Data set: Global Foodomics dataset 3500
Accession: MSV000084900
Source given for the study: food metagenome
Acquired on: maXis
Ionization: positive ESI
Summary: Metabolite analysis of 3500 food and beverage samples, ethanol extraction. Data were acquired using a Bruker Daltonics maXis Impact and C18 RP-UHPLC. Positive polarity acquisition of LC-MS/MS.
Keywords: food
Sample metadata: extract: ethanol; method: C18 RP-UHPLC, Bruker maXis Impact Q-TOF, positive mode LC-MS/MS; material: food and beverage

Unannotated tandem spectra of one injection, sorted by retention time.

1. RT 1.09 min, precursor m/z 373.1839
• 172.0992/5
• 203.0511/10
• 371.1004/6
• 371.1688/28
• 373.1807/100

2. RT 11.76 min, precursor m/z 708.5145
• 495.2661/59
• 496.2704/20
• 551.3278/82
• 552.3299/32
• 553.3297/9
• 607.3900/100
• 608.3939/39
• 609.3943/12
• 663.4551/86
• 664.4568/42

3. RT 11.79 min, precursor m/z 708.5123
• 439.2076/8
• 495.2653/61
• 496.2696/24
• 551.3290/79
• 552.3316/33
• 607.3914/100
• 608.3928/38
• 663.4532/74
• 664.4583/42
• 665.4614/9

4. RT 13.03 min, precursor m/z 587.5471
• 587.4413/2
• 587.5480/100
